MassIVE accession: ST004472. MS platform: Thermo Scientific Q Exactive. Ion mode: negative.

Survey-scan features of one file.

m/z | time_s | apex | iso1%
112.937 | 830 | 2.8e5 | -
142.051 | 830 | 2.4e5 | -
352.045 | 830 | 2.1e5 | -
337.034 | 830 | 1.9e5 | -
353.029 | 830 | 1.7e5 | -
216.909 | 830 | 1.6e5 | -
535.036 | 830 | 1.5e5 | -
135.040 | 830 | 1.3e5 | -
244.013 | 830 | 9.8e4 | -
226.830 | 830 | 9.6e4 | -
275.021 | 830 | 9.4e4 | -
137.891 | 830 | 9.2e4 | -
196.923 | 830 | 8.8e4 | -
132.078 | 830 | 7.6e4 | -
115.920 | 831 | 6.3e5 | -
419.054 | 831 | 6.2e5 | 15
325.034 | 831 | 5.1e5 | -
353.077 | 831 | 4.0e5 | 10
613.139 | 831 | 3.5e5 | 23
418.005 | 831 | 2.7e5 | -
336.050 | 831 | 2.5e5 | -
252.914 | 831 | 2.4e5 | -
135.894 | 831 | 2.4e5 | -
187.108 | 831 | 2.1e5 | -
265.939 | 831 | 1.9e5 | -
191.019 | 831 | 1.9e5 | -
273.038 | 831 | 1.4e5 | -
258.038 | 831 | 1.2e5 | -
272.883 | 831 | 9.4e4 | -
289.067 | 831 | 8.6e4 | -
136.891 | 833 | 6.4e5 | -
83.025 | 833 | 6.1e5 | -
236.952 | 833 | 5.2e5 | -
232.939 | 833 | 5.2e5 | -
203.067 | 833 | 1.7e5 | -
195.905 | 833 | 1.7e5 | -
203.056 | 833 | 1.6e5 | -
231.955 | 833 | 1.5e5 | -
235.991 | 833 | 1.4e5 | -
314.965 | 833 | 1.4e5 | -
287.052 | 833 | 1.3e5 | -
132.900 | 833 | 1.2e5 | -
218.942 | 833 | 1.2e5 | -
161.913 | 833 | 1.1e5 | -
370.056 | 833 | 1.0e5 | -
143.976 | 833 | 8.6e4 | -
116.921 | 833 | 8.3e4 | -
143.915 | 833 | 7.9e4 | -
272.055 | 833 | 7.9e4 | -
237.952 | 833 | 7.8e4 | -
343.069 | 833 | 7.8e4 | -
247.093 | 834 | 2.2e5 | -
613.098 | 834 | 1.7e5 | -
390.055 | 834 | 1.6e5 | -
320.055 | 834 | 1.5e5 | -
611.090 | 834 | 1.3e5 | -
572.070 | 836 | 2.6e5 | -
570.063 | 836 | 2.4e5 | -
566.122 | 836 | 2.0e5 | -
565.047 | 836 | 1.5e5 | -
135.021 | 838 | 5.4e5 | -
644.029 | 838 | 1.5e5 | -
410.563 | 838 | 1.4e5 | -
319.071 | 838 | 1.2e5 | -
432.558 | 838 | 1.0e5 | -
343.091 | 838 | 8.2e4 | -
132.966 | 840 | 6.7e5 | -
189.051 | 840 | 2.0e5 | -
267.953 | 840 | 9.6e4 | -
158.082 | 840 | 9.5e4 | -
178.963 | 840 | 8.5e4 | -
134.916 | 841 | 5.7e5 | -
194.927 | 841 | 5.6e5 | -
308.795 | 841 | 5.1e5 | -
97.959 | 841 | 4.5e5 | -
133.062 | 841 | 3.7e5 | -
270.839 | 841 | 3.6e5 | -
359.043 | 841 | 3.3e5 | -
79.957 | 841 | 2.6e5 | -
406.772 | 841 | 2.3e5 | -
133.065 | 841 | 2.3e5 | -
239.958 | 841 | 2.0e5 | -
196.935 | 841 | 1.8e5 | -
288.859 | 841 | 1.6e5 | -
328.880 | 841 | 9.8e4 | -
165.040 | 841 | 7.9e4 | -
198.017 | 841 | 7.4e4 | -
96.990 | 843 | 6.7e5 | -
292.914 | 843 | 6.6e5 | -
85.029 | 843 | 6.5e5 | -
78.959 | 843 | 5.2e5 | -
132.964 | 843 | 5.2e5 | -
428.846 | 843 | 4.8e5 | -
111.008 | 843 | 2.8e5 | -
234.891 | 843 | 1.9e5 | -
386.836 | 843 | 1.5e5 | -
430.844 | 843 | 1.4e5 | -
268.947 | 843 | 1.2e5 | -
299.002 | 843 | 1.2e5 | -
335.065 | 843 | 1.1e5 | -
116.959 | 843 | 1.0e5 | -
468.781 | 843 | 9.5e4 | -
244.022 | 843 | 9.3e4 | -
299.989 | 843 | 7.6e4 | -
157.930 | 843 | 7.6e4 | -
137.996 | 844 | 4.5e5 | -
392.017 | 844 | 4.4e5 | -
568.057 | 844 | 3.6e5 | 35
252.485 | 844 | 3.4e5 | -
381.988 | 844 | 2.6e5 | -
216.028 | 844 | 2.6e5 | -
707.000 | 844 | 2.2e5 | -
281.107 | 844 | 2.1e5 | -
304.553 | 844 | 2.1e5 | -
394.877 | 844 | 2.0e5 | -
429.972 | 844 | 1.7e5 | -
143.970 | 844 | 1.6e5 | -
274.177 | 844 | 1.6e5 | -
230.007 | 844 | 1.5e5 | -
160.949 | 844 | 1.5e5 | -
543.934 | 844 | 1.4e5 | -
606.013 | 844 | 1.4e5 | -
442.010 | 844 | 1.3e5 | -
159.965 | 844 | 1.3e5 | -
334.838 | 844 | 1.3e5 | -
184.001 | 844 | 1.3e5 | -
97.977 | 844 | 1.1e5 | -
588.833 | 844 | 1.1e5 | -
573.072 | 844 | 1.1e5 | -
137.035 | 844 | 1.0e5 | -
301.947 | 844 | 9.5e4 | -
200.067 | 844 | 9.2e4 | -
567.053 | 844 | 8.1e4 | -
608.018 | 844 | 7.9e4 | -
175.024 | 844 | 7.6e4 | -
450.921 | 846 | 6.2e5 | -
376.022 | 846 | 5.0e5 | -
120.012 | 846 | 4.1e5 | -
212.957 | 846 | 3.7e5 | -
174.016 | 846 | 3.7e5 | -
490.856 | 846 | 2.7e5 | -
93.046 | 846 | 2.5e5 | -
452.900 | 846 | 2.5e5 | -
578.009 | 846 | 2.4e5 | -
350.869 | 846 | 2.2e5 | -
413.978 | 846 | 2.2e5 | -
444.032 | 846 | 2.2e5 | -
700.057 | 846 | 2.0e5 | -
354.924 | 846 | 2.0e5 | -
505.978 | 846 | 2.0e5 | -
798.031 | 846 | 1.9e5 | -
506.887 | 846 | 1.8e5 | -
452.919 | 846 | 1.8e5 | -
410.908 | 846 | 1.6e5 | -
132.946 | 846 | 1.6e5 | -
208.962 | 846 | 1.6e5 | -
158.924 | 846 | 1.5e5 | -
394.859 | 846 | 1.4e5 | -
300.049 | 846 | 1.4e5 | -
281.978 | 846 | 1.3e5 | -
224.165 | 846 | 1.3e5 | -
221.030 | 846 | 1.3e5 | -
858.054 | 846 | 1.3e5 | -
118.926 | 846 | 1.2e5 | -
550.877 | 846 | 1.1e5 | -
172.001 | 846 | 1.1e5 | -
492.836 | 846 | 1.1e5 | -
307.114 | 846 | 1.0e5 | -
667.118 | 846 | 9.3e4 | -
548.898 | 846 | 8.6e4 | -
135.023 | 846 | 8.5e4 | -
492.854 | 846 | 8.4e4 | -
371.538 | 846 | 8.2e4 | -
342.016 | 846 | 8.0e4 | -
454.899 | 846 | 7.8e4 | -
252.892 | 848 | 4.2e5 | -
375.038 | 848 | 4.0e5 | -
267.963 | 848 | 3.7e5 | -
171.006 | 848 | 3.1e5 | -
284.098 | 848 | 3.0e5 | -
256.947 | 848 | 2.4e5 | -
236.861 | 848 | 2.2e5 | -
196.074 | 848 | 1.8e5 | -
180.078 | 848 | 1.7e5 | -
136.088 | 848 | 1.6e5 | -
296.882 | 848 | 1.4e5 | -
375.010 | 848 | 1.3e5 | -
431.036 | 848 | 1.1e5 | -
252.039 | 848 | 1.1e5 | -
169.985 | 848 | 1.1e5 | -
435.031 | 848 | 1.1e5 | -
290.099 | 848 | 1.0e5 | -
365.939 | 848 | 1.0e5 | -
179.132 | 848 | 9.2e4 | -
675.986 | 848 | 9.1e4 | -
154.122 | 848 | 8.7e4 | -
124.007 | 848 | 7.4e4 | -
161.045 | 850 | 5.1e5 | 9
323.028 | 850 | 4.8e5 | 15
159.939 | 850 | 4.2e5 | -
337.054 | 850 | 2.0e5 | -
192.957 | 850 | 1.9e5 | -
277.033 | 850 | 1.5e5 | -
298.114 | 850 | 1.4e5 | -
160.892 | 850 | 9.0e4 | -
390.123 | 850 | 8.8e4 | -
254.890 | 850 | 8.5e4 | -
360.984 | 850 | 8.0e4 | -
164.895 | 850 | 7.8e4 | -
623.002 | 851 | 5.2e5 | -
313.080 | 851 | 3.3e5 | -
174.934 | 851 | 2.8e5 | -
660.958 | 851 | 2.0e5 | -
310.998 | 851 | 1.9e5 | -
162.893 | 851 | 1.4e5 | -
288.083 | 851 | 1.3e5 | -
125.024 | 851 | 9.8e4 | -
156.895 | 851 | 9.6e4 | -
351.036 | 851 | 8.6e4 | -
257.114 | 851 | 8.1e4 | -
155.059 | 851 | 8.1e4 | -
178.979 | 851 | 7.6e4 | -
292.020 | 853 | 5.7e5 | -
402.994 | 853 | 4.1e5 | -
579.026 | 853 | 3.2e5 | -
582.036 | 853 | 3.0e5 | -
287.099 | 853 | 2.4e5 | -
584.043 | 853 | 1.6e5 | -
289.009 | 853 | 1.2e5 | -
290.515 | 853 | 1.1e5 | -
616.982 | 853 | 1.0e5 | -
159.893 | 853 | 9.4e4 | -
619.992 | 853 | 9.2e4 | -
276.972 | 853 | 9.1e4 | -
413.170 | 854 | 5.6e5 | -
98.972 | 854 | 4.2e5 | -
535.083 | 854 | 2.1e5 | 38
511.146 | 854 | 1.1e5 | -
198.897 | 854 | 1.1e5 | -
451.125 | 854 | 1.0e5 | -
353.149 | 856 | 6.0e5 | -
463.036 | 856 | 4.5e5 | 14
463.977 | 856 | 3.3e5 | 12
610.089 | 856 | 1.4e5 | -
500.992 | 856 | 1.3e5 | -
352.145 | 856 | 1.0e5 | -
508.218 | 856 | 1.0e5 | -
156.929 | 858 | 4.9e5 | -
416.144 | 858 | 1.3e5 | -
412.166 | 858 | 9.0e4 | -
334.125 | 858 | 9.0e4 | -
687.055 | 860 | 5.1e5 | 25
466.106 | 860 | 2.4e5 | -
492.653 | 860 | 1.4e5 | 48
485.663 | 860 | 1.2e5 | -
725.010 | 860 | 1.2e5 | 46
207.113 | 860 | 8.5e4 | -
251.103 | 860 | 8.0e4 | -
333.028 | 861 | 3.6e5 | 32
324.046 | 861 | 3.6e5 | 24
667.063 | 861 | 3.4e5 | 29
239.016 | 861 | 2.8e5 | -
273.001 | 861 | 1.5e5 | -
168.043 | 861 | 1.2e5 | -
554.122 | 861 | 1.1e5 | -
362.050 | 861 | 9.6e4 | -
478.655 | 861 | 9.6e4 | -
780.023 | 861 | 8.7e4 | -
742.067 | 863 | 6.4e5 | 26
306.067 | 863 | 5.8e5 | 31
134.894 | 863 | 3.3e5 | -
334.025 | 863 | 1.6e5 | -
279.021 | 863 | 1.2e5 | -
136.891 | 863 | 1.1e5 | -
304.899 | 863 | 7.9e4 | -
610.663 | 863 | 7.7e4 | -
265.042 | 865 | 6.5e5 | -
263.475 | 865 | 4.4e5 | 24
289.115 | 865 | 4.1e5 | 10
543.943 | 865 | 4.0e5 | -
671.082 | 865 | 2.6e5 | -
262.032 | 865 | 1.3e5 | -
236.952 | 866 | 6.7e5 | -
587.978 | 866 | 3.3e5 | 23
96.969 | 866 | 2.2e5 | -
293.486 | 866 | 2.0e5 | -
278.929 | 866 | 1.0e5 | -
237.952 | 866 | 9.8e4 | -
259.022 | 866 | 8.5e4 | -
336.971 | 866 | 7.9e4 | -
114.934 | 868 | 5.3e5 | -
96.976 | 868 | 4.6e5 | -
262.955 | 868 | 4.5e5 | -
118.927 | 868 | 3.0e5 | -
447.062 | 868 | 2.6e5 | -
132.923 | 868 | 2.6e5 | -
196.983 | 868 | 2.3e5 | -
195.905 | 868 | 2.1e5 | -
76.970 | 868 | 1.9e5 | -
156.944 | 868 | 1.9e5 | -
764.049 | 868 | 1.0e5 | -
95.980 | 868 | 9.8e4 | -
100.985 | 868 | 9.5e4 | -
311.097 | 868 | 8.9e4 | -
693.064 | 868 | 8.9e4 | -
211.001 | 868 | 8.2e4 | -
101.981 | 868 | 8.0e4 | -
214.033 | 868 | 8.0e4 | -
228.118 | 868 | 7.7e4 | -
136.991 | 868 | 7.6e4 | -
172.957 | 870 | 6.3e5 | -
655.107 | 870 | 5.8e5 | 23
278.986 | 870 | 4.9e5 | -
204.970 | 870 | 4.5e5 | -
224.165 | 870 | 4.0e5 | -
176.983 | 870 | 3.7e5 | -
344.958 | 870 | 3.2e5 | -
154.947 | 870 | 3.0e5 | -
281.107 | 870 | 2.9e5 | -
189.012 | 870 | 2.7e5 | -
328.058 | 870 | 2.7e5 | -
448.003 | 870 | 2.7e5 | -
110.072 | 870 | 2.1e5 | -
239.039 | 870 | 1.9e5 | -
156.001 | 870 | 1.5e5 | -
327.552 | 870 | 1.4e5 | -
609.959 | 870 | 1.2e5 | -
176.044 | 870 | 7.9e4 | -
286.973 | 871 | 4.8e5 | -
677.089 | 871 | 3.6e5 | 29
166.983 | 871 | 3.4e5 | -
426.960 | 871 | 2.8e5 | -
283.028 | 871 | 2.4e5 | -
82.003 | 871 | 2.0e5 | -
258.047 | 871 | 1.5e5 | -
236.015 | 871 | 1.5e5 | -
434.948 | 871 | 1.4e5 | -
222.030 | 871 | 1.3e5 | -
98.975 | 871 | 1.1e5 | -
410.061 | 871 | 1.1e5 | -
258.986 | 871 | 1.0e5 | -
235.181 | 871 | 1.0e5 | -
260.998 | 871 | 9.8e4 | -
180.931 | 871 | 9.8e4 | -
252.490 | 871 | 9.7e4 | -
299.006 | 871 | 8.6e4 | -
612.009 | 871 | 8.6e4 | -
236.999 | 871 | 8.2e4 | -
200.053 | 873 | 5.9e5 | -
549.951 | 873 | 5.2e5 | -
442.992 | 873 | 5.2e5 | -
121.014 | 873 | 3.6e5 | -
759.092 | 873 | 2.0e5 | -
247.984 | 873 | 1.9e5 | -
365.031 | 873 | 1.9e5 | -
118.975 | 873 | 1.8e5 | -
368.052 | 873 | 1.7e5 | -
215.015 | 873 | 1.6e5 | -
224.999 | 873 | 1.6e5 | -
329.987 | 873 | 1.6e5 | -
227.005 | 873 | 1.4e5 | -
178.961 | 873 | 1.1e5 | -
119.059 | 873 | 8.6e4 | -
181.034 | 874 | 3.1e5 | -
387.262 | 874 | 3.0e5 | -
598.954 | 874 | 2.9e5 | -
672.969 | 874 | 2.8e5 | -
142.073 | 874 | 2.5e5 | -
432.045 | 874 | 1.8e5 | -
350.044 | 874 | 1.7e5 | -
524.994 | 874 | 1.6e5 | -
100.009 | 874 | 1.6e5 | -
516.951 | 874 | 1.5e5 | -
203.032 | 874 | 1.4e5 | -
352.212 | 874 | 1.4e5 | -
119.057 | 874 | 1.2e5 | -
117.001 | 874 | 1.1e5 | -
532.982 | 875 | 6.4e5 | -
590.966 | 875 | 4.2e5 | -
508.963 | 875 | 2.7e5 | -
144.024 | 875 | 2.6e5 | -
268.041 | 875 | 2.1e5 | -
183.013 | 875 | 1.9e5 | -
647.971 | 875 | 1.7e5 | -
156.028 | 875 | 1.4e5 | -
576.973 | 875 | 1.3e5 | -
262.876 | 875 | 1.0e5 | -
631.954 | 876 | 3.4e5 | -
754.972 | 876 | 2.6e5 | -
713.958 | 876 | 1.9e5 | -
212.090 | 876 | 8.1e4 | -
82.003 | 877 | 3.7e5 | -
553.987 | 877 | 3.0e5 | -
669.477 | 877 | 2.6e5 | -
836.974 | 877 | 1.8e5 | -
141.057 | 877 | 1.6e5 | -
178.972 | 877 | 1.5e5 | -
97.026 | 877 | 8.8e4 | -
124.001 | 878 | 3.9e5 | -
404.998 | 878 | 1.9e5 | -
